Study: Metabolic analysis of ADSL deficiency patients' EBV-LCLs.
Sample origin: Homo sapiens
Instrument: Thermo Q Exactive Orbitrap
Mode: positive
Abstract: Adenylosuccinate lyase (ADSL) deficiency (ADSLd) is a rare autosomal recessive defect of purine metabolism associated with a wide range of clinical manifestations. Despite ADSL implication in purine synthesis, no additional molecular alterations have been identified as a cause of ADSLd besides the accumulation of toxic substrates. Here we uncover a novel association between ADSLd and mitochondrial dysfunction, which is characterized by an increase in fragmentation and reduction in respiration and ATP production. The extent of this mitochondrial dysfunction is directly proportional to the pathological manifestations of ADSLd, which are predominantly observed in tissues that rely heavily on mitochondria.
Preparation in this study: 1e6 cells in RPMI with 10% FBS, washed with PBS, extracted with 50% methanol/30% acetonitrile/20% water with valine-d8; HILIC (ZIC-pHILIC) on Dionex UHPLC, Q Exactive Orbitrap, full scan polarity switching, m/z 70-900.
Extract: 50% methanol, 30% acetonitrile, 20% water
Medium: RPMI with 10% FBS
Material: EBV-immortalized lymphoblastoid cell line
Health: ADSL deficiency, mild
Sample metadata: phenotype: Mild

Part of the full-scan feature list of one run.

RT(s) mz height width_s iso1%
257 180.088 8.1e4 9 -
258 106.086 4.0e5 21 -
258 204.150 2.0e5 6 -
258 205.119 1.6e5 18 -
258 403.112 1.3e5 9 -
258 343.189 1.2e5 9 -
258 115.075 1.1e5 9 -
258 142.117 1.0e5 6 -
258 333.189 8.4e4 14 -
258 138.091 8.1e4 10 -
259 250.051 5.4e5 89 -
259 129.102 4.2e5 23 -
259 157.061 1.6e5 14 -
259 124.076 9.1e4 39 -
260 81.045 9.1e5 37 -
260 211.069 3.8e5 25 -
260 204.139 3.6e5 15 -
260 111.067 3.3e5 225 -
260 98.984 2.8e5 10 -
260 85.027 2.6e5 10 -
260 212.085 2.2e5 52 -
260 174.113 1.6e5 24 -
260 328.160 1.5e5 9 -
260 206.102 9.9e4 15 -
260 98.071 9.4e4 32 -
260 211.144 8.8e4 61 -
262 204.042 3.5e5 13 -
262 445.165 2.9e5 32 -
262 209.092 2.8e5 19 -
262 89.071 1.4e5 6 -
262 225.123 9.4e4 13 -
262 169.133 8.8e4 9 -
263 204.154 5.9e5 8 -
263 204.095 4.7e5 9 -
263 85.028 2.9e5 13 -
263 192.024 2.5e5 30 -
263 207.130 1.2e5 25 -
263 245.150 1.1e5 34 -
263 237.169 1.1e5 33 -
264 205.121 5.1e5 14 -
264 204.144 1.8e5 8 -
264 89.079 1.1e5 17 -
264 239.089 1.0e5 16 -
265 151.123 5.4e5 396 -
265 148.060 4.7e5 24 -
265 85.027 3.0e5 15 -
265 231.143 1.5e5 5 -
267 118.098 4.9e5 14 -
267 118.121 3.8e5 10 -
267 102.091 3.6e5 6 -
267 215.125 3.3e5 9 -
267 145.050 3.3e5 16 -
267 273.167 3.2e5 13 -
267 106.050 2.3e5 18 -
267 129.066 1.8e5 14 -
267 229.141 1.7e5 8 -
267 188.201 1.6e5 6 -
267 174.992 1.3e5 13 -
267 229.119 1.1e5 14 -
267 232.118 1.1e5 11 -
268 118.069 2.3e5 11 -
269 85.029 3.1e5 5 -
271 204.205 2.4e5 23 -
271 338.143 1.5e5 22 -
272 186.113 3.5e5 22 -
272 251.124 3.0e5 16 -
273 118.063 2.4e5 9 -
274 120.102 2.7e5 20 -
274 184.064 1.9e5 19 -
274 156.042 1.8e5 10 -
274 210.170 1.7e5 10 -
274 298.097 1.5e5 8 -
276 257.147 4.1e5 18 -
276 176.139 3.7e5 16 -
276 98.984 3.2e5 20 -
276 288.192 2.5e5 15 -
277 235.165 6.7e5 13 -
277 176.066 2.0e5 16 -
278 150.058 6.6e5 8 -
278 458.103 2.4e5 14 -
278 133.108 1.3e5 10 -
279 118.121 9.5e5 16 -
279 370.234 2.7e5 19 -
279 315.158 2.2e5 70 -
279 282.030 1.6e5 16 -
279 140.071 8.3e4 37 -
281 118.092 9.3e5 19 -
281 300.202 1.7e5 99 -
281 171.109 1.4e5 16 -
281 167.107 1.1e5 44 -
282 118.104 2.5e5 13 -
282 188.128 1.8e5 6 -
282 115.123 1.2e5 37 -
282 132.086 9.1e4 9 -
283 118.074 9.6e5 6 -
283 137.046 7.5e5 15 -
283 139.050 5.3e5 9 -
283 291.070 4.9e5 15 -
283 216.059 3.6e5 33 -
283 118.123 3.4e5 16 -
283 132.107 3.2e5 5 -
283 132.097 2.7e5 13 -
283 460.100 2.4e5 11 -
283 335.158 1.9e5 53 -
283 132.118 1.8e5 13 -
283 257.074 1.8e5 8 -
283 197.117 1.7e5 25 -
283 186.124 1.5e5 95 -
283 133.099 1.4e5 13 -
283 131.082 1.4e5 10 -
283 343.189 1.3e5 11 -
283 172.133 1.2e5 6 -
283 132.060 1.2e5 16 -
283 307.044 1.1e5 15 -
284 166.107 3.3e5 20 -
284 269.088 2.4e5 15 -
284 275.104 2.2e5 37 -
286 120.093 2.2e5 5 -
286 169.134 1.2e5 14 -
286 115.075 1.0e5 51 -
286 332.096 8.8e4 16 -
286 174.132 8.3e4 10 -
287 129.066 1.9e5 40 -
287 332.005 1.7e5 76 -
287 393.286 1.2e5 8 -
287 254.140 1.2e5 16 -
287 161.092 9.9e4 13 -
287 132.143 8.7e4 13 -
287 129.128 8.7e4 25 -
287 199.181 8.1e4 19 -
287 138.091 8.1e4 29 -
288 164.092 3.1e5 27 -
288 191.081 1.3e5 8 -
288 158.097 1.1e5 81 -
289 151.033 1.5e5 72 -
289 212.033 1.1e5 9 -
289 140.107 8.0e4 18 -
289 173.080 7.9e4 30 -
291 203.103 1.7e5 19 -
291 120.066 1.1e5 62 -
291 103.087 9.7e4 48 -
291 135.028 9.5e4 16 -
291 223.169 9.3e4 19 -
292 248.149 5.6e5 25 -
292 104.053 3.9e5 20 -
292 148.043 1.8e5 15 -
292 102.055 1.7e5 29 -
292 208.128 1.7e5 91 -
292 114.055 9.7e4 89 -
293 98.984 2.7e5 18 -
293 205.082 1.5e5 24 -
293 113.071 8.8e4 80 -
293 144.066 8.0e4 21 -
295 199.108 8.9e4 34 -
295 257.136 8.7e4 21 -
296 156.138 1.5e5 80 -
296 234.015 1.1e5 19 -
297 237.123 9.8e4 37 -
297 483.408 9.6e4 157 -
297 212.063 9.5e4 16 -
297 395.356 8.4e4 77 -
298 140.054 1.0e5 21 -
298 168.066 1.0e5 65 -
298 190.957 8.5e4 25 -
300 144.928 2.0e5 72 -
301 155.054 2.7e5 16 -
301 203.139 2.0e5 27 -
301 174.992 8.5e4 76 -
302 114.091 1.0e6 14 -
302 117.139 6.2e5 16 -
302 122.081 4.4e5 221 -
302 112.087 3.2e5 114 -
302 235.154 1.1e5 82 -
302 269.111 8.2e4 27 -
302 101.074 8.2e4 41 -
303 213.123 5.7e5 105 11
303 273.167 3.3e5 24 -
303 103.955 2.0e5 86 -
303 174.113 1.6e5 33 -
303 229.141 1.6e5 25 -
303 169.097 1.2e5 84 -
303 132.066 8.9e4 77 -
303 133.086 8.6e4 40 -
303 127.123 8.5e4 14 -
305 183.102 9.6e4 84 -
306 244.079 2.2e5 76 -
306 221.138 9.3e4 74 -
307 123.055 9.1e5 20 -
308 223.129 3.7e5 19 -
308 102.068 1.2e5 57 -
312 194.048 1.5e5 30 -
312 239.089 1.1e5 68 -
312 220.118 8.0e4 15 -
314 138.055 2.1e5 39 -
314 176.092 1.7e5 34 -
314 512.416 1.1e5 71 -
315 141.114 1.0e6 145 -
315 194.102 2.1e5 18 -
315 240.096 1.5e5 29 -
315 179.128 1.1e5 81 -
315 186.222 1.0e5 65 -
315 228.084 9.7e4 71 -
315 178.086 9.2e4 30 -
315 362.023 8.9e4 48 -
315 74.060 8.3e4 35 -
317 188.071 5.8e5 20 21
317 159.092 1.8e5 15 -
317 199.105 1.4e5 14 -
317 218.114 1.2e5 27 -
317 190.050 1.1e5 107 -
317 175.071 9.0e4 25 -
317 101.068 8.9e4 45 -
317 188.027 7.9e4 66 -
319 198.185 1.2e5 81 -
319 184.097 9.6e4 22 -
319 225.123 8.9e4 67 -
320 229.155 4.7e5 27 -
320 187.108 2.5e5 29 -
321 133.134 8.8e5 16 7
321 170.118 5.3e5 25 19
321 280.165 1.5e5 70 -
321 182.048 1.0e5 23 -
322 296.052 1.3e5 65 -
322 188.958 9.8e4 32 -
324 224.186 9.1e4 38 -
325 168.946 3.3e5 80 -
325 237.153 1.6e5 20 -
327 250.988 1.3e5 77 -
327 358.050 1.2e5 71 -
327 309.204 1.1e5 56 -
327 140.071 9.1e4 24 -
329 81.045 1.0e6 62 -
329 95.060 6.6e5 262 -
329 74.096 5.0e5 120 -
329 205.118 4.3e5 26 -
329 162.113 2.5e5 27 -
329 112.051 2.4e5 24 -
329 95.024 1.5e5 43 -
329 117.066 1.0e5 53 -
329 540.447 9.7e4 84 -
329 149.071 9.5e4 43 -
329 222.112 8.0e4 19 -
329 110.071 8.0e4 56 -
329 225.148 7.9e4 38 -
330 174.149 1.1e5 19 -
330 296.918 1.0e5 56 -
331 244.093 1.9e5 17 -
331 110.060 9.1e4 76 -
331 171.121 8.9e4 17 -
333 127.050 4.8e5 34 -
333 256.059 1.5e5 74 -
333 139.050 1.5e5 19 -
333 151.087 8.6e4 34 -
334 274.910 1.7e5 51 -
334 266.075 1.3e5 20 -
334 187.999 1.2e5 51 -
334 275.258 8.6e4 63 -
335 270.181 2.0e5 74 -
335 344.035 1.9e5 94 -
335 360.047 1.2e5 70 -
336 537.166 9.3e4 32 -
338 139.018 4.4e5 101 -
338 130.050 1.1e5 39 -
338 217.069 8.1e4 23 -
339 245.150 1.1e5 67 -
339 318.900 9.6e4 55 -
339 546.488 8.4e4 53 -
340 234.918 3.6e5 67 -
340 158.118 1.5e5 52 -
342 114.091 1.0e6 9 -
343 134.118 2.9e5 36 -
343 212.086 1.7e5 42 -
343 284.134 1.0e5 31 -
343 232.127 1.0e5 77 -
344 206.140 1.3e5 82 -
345 204.087 2.2e5 84 -
345 185.092 1.4e5 81 -
345 264.159 8.0e4 76 -
345 120.081 8.0e4 42 -
347 98.984 3.3e5 43 -
347 177.055 1.0e5 27 -
347 273.134 8.5e4 20 -
348 252.997 2.7e5 108 -
348 296.150 8.3e4 70 -
348 215.024 8.1e4 11 -
349 174.039 2.2e5 20 -
350 173.092 4.6e5 39 -
350 149.100 9.8e4 36 -
350 223.169 8.5e4 52 -
352 126.131 2.2e5 6 -
352 101.060 1.7e5 23 -
352 246.134 1.2e5 63 -
352 286.201 1.1e5 66 -
352 224.113 9.9e4 16 -
352 236.113 8.0e4 29 -
352 182.118 7.9e4 45 -
353 276.196 1.8e5 86 -
353 152.057 1.5e5 20 -
353 142.117 8.9e4 74 -
353 173.081 7.9e4 9 -
354 383.217 2.0e5 105 -
354 117.091 8.5e4 84 -
355 134.081 1.7e5 27 -
355 202.107 1.5e5 81 -
355 139.050 1.4e5 33 -
355 401.248 1.0e5 42 -
355 262.144 9.3e4 13 -
355 161.092 8.5e4 74 -
357 126.131 5.3e5 6 -
357 144.102 2.9e5 32 -
357 214.099 2.8e5 28 -
357 98.984 2.4e5 6 -
357 212.104 2.1e5 33 -
357 212.127 1.5e5 18 -
357 166.107 1.0e5 19 -
357 229.118 9.9e4 42 -
357 178.107 8.6e4 44 -
357 212.011 8.1e4 23 -
358 215.100 1.7e5 16 -
358 356.218 1.7e5 16 -
358 188.054 1.5e5 16 -
358 247.129 1.1e5 25 -
358 154.086 1.0e5 21 -
358 212.066 9.8e4 10 -
358 333.189 9.3e4 80 -
358 162.050 9.2e4 14 -
359 126.097 2.4e5 16 -
359 228.123 2.1e5 37 -
359 456.131 1.2e5 13 -
359 118.091 9.2e4 16 -
359 381.340 8.0e4 14 -
361 193.095 2.8e5 35 -
361 337.224 2.4e5 16 -
361 126.174 2.4e5 15 -
361 306.181 1.6e5 32 -
361 317.211 1.4e5 13 -
361 214.117 1.0e5 43 -
361 394.189 1.0e5 15 -
361 312.180 8.9e4 14 -
362 72.081 8.3e5 16 -
362 130.086 5.7e5 33 -
362 127.134 5.1e5 18 -
362 454.134 3.6e5 24 -
362 105.074 3.6e5 92 -
362 212.085 2.8e5 40 -
362 188.092 2.3e5 13 -
362 170.081 1.5e5 86 -
362 166.072 1.5e5 18 -
362 118.082 1.3e5 26 -
362 168.069 1.2e5 33 -
362 412.351 1.2e5 28 -
362 140.068 1.1e5 18 -
362 257.074 1.0e5 13 -
362 438.305 1.0e5 19 -
362 212.109 9.9e4 23 -
362 422.184 8.0e4 9 -
363 203.139 5.8e5 23 -
363 84.064 5.0e5 243 -
363 103.125 4.2e5 21 -
363 105.042 3.7e5 28 -
363 508.347 3.2e5 21 40
363 79.125 3.0e5 19 -
363 159.113 2.8e5 21 -
363 180.045 1.5e5 96 -
363 215.094 1.3e5 35 -
363 316.057 1.2e5 14 -
363 154.134 1.2e5 19 -
363 288.253 1.2e5 26 -
363 218.102 1.1e5 18 -
363 143.118 1.1e5 87 -
363 142.123 1.0e5 10 -
363 172.110 1.0e5 20 -
363 232.118 9.9e4 35 -
363 342.202 9.9e4 18 -
363 211.127 8.6e4 9 -
363 175.108 8.6e4 25 -
364 210.093 4.5e5 21 -
364 452.137 4.0e5 24 -
364 98.984 2.2e5 8 -
364 276.065 2.1e5 18 -
364 199.108 1.1e5 42 -
364 261.145 1.1e5 32 -
364 366.284 1.0e5 14 -
364 140.071 9.0e4 18 -
364 211.144 8.9e4 20 -
364 786.600 8.7e4 9 -
366 126.141 7.6e5 19 -
366 170.100 5.1e5 18 -
366 206.102 2.8e5 38 -
366 126.144 2.4e5 14 -
366 120.091 8.3e4 8 -
367 126.122 5.7e5 6 -
367 126.153 3.9e5 8 -
367 196.080 2.6e5 40 -
367 212.106 2.4e5 59 -
367 220.106 1.7e5 23 -
367 212.063 1.5e5 13 -
367 251.175 1.3e5 15 -
368 117.074 9.9e5 5 -
368 195.088 4.4e5 39 -
